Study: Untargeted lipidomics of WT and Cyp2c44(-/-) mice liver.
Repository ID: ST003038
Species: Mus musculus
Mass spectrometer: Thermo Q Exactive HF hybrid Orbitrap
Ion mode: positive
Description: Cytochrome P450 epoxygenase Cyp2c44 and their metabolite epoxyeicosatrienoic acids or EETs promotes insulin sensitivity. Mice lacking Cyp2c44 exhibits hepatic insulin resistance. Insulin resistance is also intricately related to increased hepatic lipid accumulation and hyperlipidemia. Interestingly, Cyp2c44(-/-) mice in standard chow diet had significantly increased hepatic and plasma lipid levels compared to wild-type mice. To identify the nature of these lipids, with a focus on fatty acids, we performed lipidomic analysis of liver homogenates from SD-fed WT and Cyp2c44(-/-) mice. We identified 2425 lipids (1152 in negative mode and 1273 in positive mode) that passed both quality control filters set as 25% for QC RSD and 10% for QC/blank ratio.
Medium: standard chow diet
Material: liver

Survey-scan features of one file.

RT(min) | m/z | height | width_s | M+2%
2.02 | 604.3686 | 1.3e6 | 20 | -
2.02 | 457.2789 | 1.3e6 | 25 | -
2.02 | 558.3268 | 1.2e6 | 22 | -
2.02 | 618.3490 | 1.2e6 | 25 | -
2.02 | 664.3906 | 1.2e6 | 17 | -
2.02 | 574.3214 | 1.2e6 | 37 | -
2.02 | 376.2690 | 1.2e6 | 20 | -
2.02 | 514.3352 | 1.1e6 | 6 | -
2.02 | 459.2948 | 1.1e6 | 19 | -
2.02 | 588.3733 | 1.1e6 | 10 | -
2.02 | 501.3049 | 1.1e6 | 14 | -
2.02 | 551.3242 | 1.0e6 | 18 | -
2.02 | 479.3030 | 1.0e6 | 23 | -
2.02 | 586.3597 | 1.0e6 | 7 | -
2.02 | 662.3751 | 9.9e5 | 22 | -
2.02 | 680.3856 | 9.1e5 | 21 | -
2.02 | 676.3911 | 8.9e5 | 8 | -
2.02 | 389.2720 | 8.7e5 | 30 | -
2.02 | 634.3801 | 8.6e5 | 7 | -
2.03 | 343.2115 | 4.3e6 | 5 | -
2.03 | 295.1903 | 4.0e6 | 44 | -
2.03 | 422.2748 | 3.6e6 | 5 | -
2.03 | 416.2999 | 3.4e6 | 4 | -
2.03 | 534.3263 | 3.3e6 | 39 | -
2.03 | 316.2481 | 3.2e6 | 5 | -
2.03 | 285.2059 | 3.1e6 | 5 | -
2.03 | 299.2216 | 2.8e6 | 5 | -
2.03 | 311.2215 | 2.8e6 | 32 | -
2.03 | 584.3315 | 2.7e6 | 8 | -
2.03 | 516.3157 | 2.6e6 | 42 | -
2.03 | 351.2163 | 2.6e6 | 43 | -
2.03 | 387.2373 | 2.5e6 | 24 | -
2.03 | 458.3104 | 2.5e6 | 10 | -
2.03 | 319.2266 | 2.4e6 | 4 | -
2.03 | 335.2215 | 2.4e6 | 6 | -
2.03 | 502.2998 | 2.4e6 | 33 | -
2.03 | 386.2897 | 2.3e6 | 40 | -
2.03 | 346.2584 | 2.3e6 | 14 | -
2.03 | 530.3310 | 2.2e6 | 15 | -
2.03 | 518.3310 | 2.2e6 | 15 | -
2.03 | 295.2267 | 2.1e6 | 7 | -
2.03 | 460.3263 | 2.1e6 | 9 | -
2.03 | 442.2788 | 1.9e6 | 47 | -
2.03 | 590.3536 | 1.8e6 | 40 | -
2.03 | 425.2526 | 1.8e6 | 54 | -
2.03 | 302.2324 | 1.8e6 | 19 | -
2.03 | 385.2582 | 1.8e6 | 13 | -
2.03 | 476.3209 | 1.8e6 | 8 | -
2.03 | 267.1954 | 1.8e6 | 18 | -
2.03 | 492.3153 | 1.8e6 | 26 | -
2.03 | 371.2426 | 1.7e6 | 8 | -
2.03 | 446.3103 | 1.7e6 | 9 | -
2.03 | 404.3002 | 1.7e6 | 4 | -
2.03 | 500.3207 | 1.6e6 | 49 | -
2.03 | 445.2790 | 1.6e6 | 21 | -
2.03 | 367.2476 | 1.6e6 | 16 | -
2.03 | 463.2897 | 1.6e6 | 4 | -
2.03 | 430.3157 | 1.6e6 | 12 | -
2.03 | 432.2947 | 1.6e6 | 18 | -
2.03 | 439.2703 | 1.5e6 | 31 | -
2.03 | 486.3049 | 1.5e6 | 37 | -
2.03 | 427.2682 | 1.5e6 | 22 | -
2.03 | 329.2321 | 1.5e6 | 22 | -
2.03 | 384.2738 | 1.5e6 | 17 | -
2.03 | 281.2111 | 1.4e6 | 40 | -
2.03 | 502.3356 | 1.4e6 | 7 | -
2.03 | 414.2841 | 1.4e6 | 40 | -
2.03 | 574.3588 | 1.4e6 | 16 | -
2.03 | 514.2998 | 1.4e6 | 48 | -
2.03 | 624.3595 | 1.4e6 | 26 | -
2.03 | 399.2737 | 1.4e6 | 3 | -
2.03 | 355.2479 | 1.3e6 | 16 | -
2.03 | 369.2631 | 1.3e6 | 5 | -
2.03 | 485.2733 | 1.3e6 | 4 | -
2.03 | 442.3154 | 1.3e6 | 5 | -
2.03 | 406.2796 | 1.3e6 | 20 | -
2.03 | 409.2580 | 1.2e6 | 22 | -
2.03 | 239.2004 | 1.2e6 | 4 | -
2.03 | 277.1793 | 1.2e6 | 28 | -
2.03 | 337.2371 | 1.2e6 | 17 | -
2.03 | 441.2839 | 1.2e6 | 12 | -
2.03 | 472.3260 | 1.2e6 | 6 | -
2.03 | 528.3159 | 1.2e6 | 30 | -
2.03 | 516.3512 | 1.2e6 | 8 | -
2.03 | 572.3426 | 1.1e6 | 42 | -
2.03 | 397.2582 | 1.1e6 | 13 | -
2.03 | 636.3591 | 1.1e6 | 26 | -
2.03 | 388.3058 | 1.1e6 | 4 | -
2.03 | 390.2850 | 1.1e6 | 7 | -
2.03 | 648.3962 | 1.1e6 | 9 | -
2.03 | 303.2314 | 1.0e6 | 9 | -
2.03 | 499.2894 | 1.0e6 | 15 | -
2.03 | 483.2943 | 1.0e6 | 8 | -
2.03 | 428.2999 | 1.0e6 | 82 | -
2.03 | 632.3648 | 1.0e6 | 18 | -
2.03 | 646.3802 | 9.9e5 | 14 | -
2.03 | 420.2937 | 9.2e5 | 15 | -
2.03 | 429.2841 | 9.1e5 | 5 | -
2.03 | 481.2787 | 9.1e5 | 27 | -
2.03 | 542.2943 | 9.0e5 | 21 | -
2.03 | 622.3794 | 8.8e5 | 9 | -
2.03 | 541.2985 | 8.8e5 | 15 | -
2.04 | 313.2008 | 4.2e6 | 29 | -
2.04 | 384.2367 | 2.7e6 | 42 | -
2.04 | 374.2898 | 2.4e6 | 12 | -
2.04 | 477.2687 | 2.3e6 | 9 | -
2.04 | 327.2529 | 1.2e6 | 5 | -
2.06 | 419.2272 | 2.2e6 | 6 | -
2.07 | 272.2219 | 8.8e6 | 7 | -
2.07 | 237.1848 | 5.2e6 | 7 | -
2.07 | 328.2480 | 2.4e6 | 30 | -
2.07 | 300.2532 | 1.1e6 | 6 | -
2.07 | 448.2175 | 8.8e5 | 13 | -
2.09 | 277.1433 | 1.6e6 | 12 | -
2.09 | 441.2090 | 1.4e6 | 8 | -
2.09 | 457.1828 | 1.1e6 | 8 | -
2.09 | 345.2099 | 1.1e6 | 8 | -
2.16 | 269.2111 | 1.7e6 | 53 | -
2.16 | 535.3103 | 1.1e6 | 12 | -
2.18 | 289.1846 | 8.7e5 | 8 | -
2.19 | 326.1960 | 1.9e6 | 10 | -
2.19 | 310.2011 | 1.4e6 | 10 | -
2.26 | 237.1485 | 3.4e6 | 9 | -
2.26 | 219.1379 | 3.0e6 | 8 | -
2.26 | 399.1413 | 2.9e6 | 6 | -
2.26 | 432.2380 | 2.7e6 | 11 | -
2.26 | 383.1674 | 1.4e6 | 7 | -
2.26 | 352.1966 | 1.3e6 | 9 | -
2.27 | 494.2594 | 1.9e6 | 16 | -
2.27 | 461.2739 | 1.7e6 | 11 | -
2.29 | 345.1908 | 1.8e6 | 10 | -
2.29 | 323.2216 | 1.8e6 | 11 | -
2.29 | 249.2060 | 1.2e6 | 8 | -
2.31 | 305.1744 | 1.4e6 | 8 | -
2.31 | 415.2112 | 1.2e6 | 10 | -
2.31 | 286.2377 | 1.1e6 | 55 | -
2.31 | 287.1637 | 8.8e5 | 5 | -
2.33 | 330.2638 | 9.7e6 | 12 | -
2.33 | 313.2372 | 9.3e6 | 11 | -
2.33 | 274.2739 | 8.2e6 | 8 | -
2.33 | 228.1958 | 1.5e6 | 11 | -
2.35 | 320.2068 | 5.2e6 | 8 | -
2.35 | 219.1872 | 2.0e6 | 7 | -
2.36 | 355.2114 | 2.2e6 | 10 | -
2.38 | 316.2482 | 3.4e6 | 10 | -
2.38 | 577.2803 | 1.2e6 | 14 | -
2.40 | 340.2117 | 4.8e6 | 8 | -
2.40 | 267.2318 | 2.6e6 | 9 | -
2.40 | 345.1671 | 1.8e6 | 8 | -
2.40 | 265.2162 | 1.3e6 | 26 | -
2.41 | 325.2373 | 2.5e6 | 11 | -
2.41 | 342.2635 | 1.6e6 | 11 | -
2.43 | 399.1413 | 1.9e6 | 7 | -
2.45 | 332.1493 | 2.0e6 | 6 | -
2.45 | 315.1226 | 1.1e6 | 6 | -
2.47 | 356.2793 | 3.0e6 | 11 | -
2.47 | 339.2529 | 1.5e6 | 12 | -
2.50 | 227.2005 | 7.9e6 | 8 | -
2.50 | 244.2272 | 2.5e6 | 8 | -
2.50 | 368.2422 | 1.3e6 | 11 | -
2.52 | 333.2059 | 1.8e6 | 13 | -
2.52 | 358.2013 | 1.0e6 | 8 | -
2.54 | 273.1849 | 7.4e6 | 12 | -
2.54 | 300.2533 | 5.7e6 | 11 | -
2.54 | 283.2268 | 2.9e6 | 26 | -
2.54 | 288.2896 | 2.7e6 | 13 | -
2.54 | 394.2587 | 1.6e6 | 18 | -
2.54 | 387.1923 | 1.0e6 | 11 | -
2.60 | 436.2538 | 4.9e6 | 13 | -
2.60 | 221.1536 | 3.0e6 | 10 | -
2.60 | 403.2325 | 2.3e6 | 10 | -
2.60 | 318.2639 | 1.8e6 | 20 | -
2.61 | 420.2590 | 7.6e6 | 14 | -
2.61 | 319.2268 | 1.9e6 | 21 | -
2.61 | 313.3213 | 1.4e6 | 14 | -
2.61 | 272.2584 | 9.9e5 | 20 | -
2.63 | 286.2740 | 6.7e6 | 13 | -
2.70 | 332.2795 | 7.1e6 | 11 | -
2.72 | 332.2432 | 2.4e6 | 13 | -
2.76 | 312.2533 | 1.4e6 | 9 | -
2.80 | 295.2269 | 7.6e6 | 10 | -
2.80 | 400.3055 | 2.6e6 | 12 | -
2.80 | 383.2791 | 1.5e6 | 11 | -
2.83 | 293.1748 | 2.2e6 | 9 | -
2.85 | 372.2741 | 2.1e6 | 68 | -
2.87 | 325.2374 | 1.3e6 | 23 | -
2.91 | 207.1379 | 4.1e6 | 8 | -
2.97 | 358.2951 | 1.3e6 | 39 | -
2.99 | 327.0782 | 3.7e6 | 8 | -
2.99 | 344.1047 | 1.1e6 | 7 | -
3.01 | 342.3002 | 1.6e6 | 10 | -
3.03 | 416.3368 | 1.6e6 | 14 | -
3.03 | 277.1798 | 1.5e6 | 10 | -
3.04 | 294.2065 | 2.3e6 | 10 | -
3.04 | 279.2319 | 1.9e6 | 10 | -
3.04 | 221.1173 | 1.8e6 | 10 | -
3.06 | 314.2690 | 9.3e6 | 9 | -
3.08 | 370.2948 | 1.2e6 | 22 | -
3.10 | 378.2638 | 1.1e6 | 10 | -
3.14 | 309.2425 | 1.1e6 | 17 | -
